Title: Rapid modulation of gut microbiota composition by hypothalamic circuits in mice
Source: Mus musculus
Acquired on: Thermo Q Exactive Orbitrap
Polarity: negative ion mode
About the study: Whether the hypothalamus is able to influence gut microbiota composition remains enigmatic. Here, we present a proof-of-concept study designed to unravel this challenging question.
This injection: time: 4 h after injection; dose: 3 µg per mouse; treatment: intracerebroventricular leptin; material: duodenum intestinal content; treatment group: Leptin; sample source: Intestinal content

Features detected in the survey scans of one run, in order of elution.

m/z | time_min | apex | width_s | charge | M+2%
272.992 | 10.45 | 7.9e4 | 32 | - | -
303.083 | 10.45 | 6.3e4 | 108 | - | -
134.896 | 10.45 | 6.2e4 | 16 | - | -
107.995 | 10.45 | 5.7e4 | 64 | - | -
159.973 | 10.45 | 5.4e4 | 16 | - | -
127.005 | 10.45 | 5.4e4 | 74 | - | -
90.985 | 10.45 | 4.7e4 | 35 | - | -
166.016 | 10.45 | 3.6e4 | 48 | - | -
324.133 | 10.50 | 3.7e5 | 10 | - | -
130.052 | 10.50 | 2.9e5 | 51 | - | -
147.031 | 10.50 | 2.6e5 | 87 | - | -
172.099 | 10.50 | 2.3e5 | 25 | - | -
337.128 | 10.50 | 2.3e5 | 13 | - | -
196.075 | 10.50 | 2.2e5 | 13 | - | -
144.068 | 10.50 | 2.1e5 | 57 | - | -
145.052 | 10.50 | 1.8e5 | 47 | - | -
73.030 | 10.50 | 1.5e5 | 54 | - | -
177.041 | 10.50 | 1.5e5 | 64 | - | -
326.131 | 10.50 | 1.4e5 | 10 | - | -
351.153 | 10.50 | 1.3e5 | 16 | - | -
188.057 | 10.50 | 1.2e5 | 48 | - | -
144.925 | 10.50 | 1.2e5 | 19 | - | -
253.827 | 10.50 | 1.2e5 | 22 | - | -
373.173 | 10.50 | 9.2e4 | 19 | - | -
261.813 | 10.50 | 8.4e4 | 22 | - | -
162.024 | 10.50 | 8.0e4 | 38 | - | -
198.072 | 10.50 | 7.8e4 | 13 | - | -
72.993 | 10.50 | 7.6e4 | 19 | - | -
161.010 | 10.50 | 7.5e4 | 54 | - | -
179.036 | 10.50 | 7.0e4 | 10 | - | -
185.058 | 10.50 | 7.0e4 | 22 | - | -
249.922 | 10.50 | 4.2e4 | 22 | - | -
138.032 | 10.50 | 4.2e4 | 19 | - | -
219.015 | 10.56 | 7.0e5 | 51 | 1 | -
205.066 | 10.56 | 5.3e5 | 9 | - | -
239.077 | 10.56 | 4.8e5 | 35 | - | -
274.140 | 10.56 | 4.7e5 | 16 | - | -
146.083 | 10.56 | 4.0e5 | 13 | - | -
151.062 | 10.56 | 2.9e5 | 38 | - | -
315.167 | 10.56 | 2.2e5 | 19 | - | -
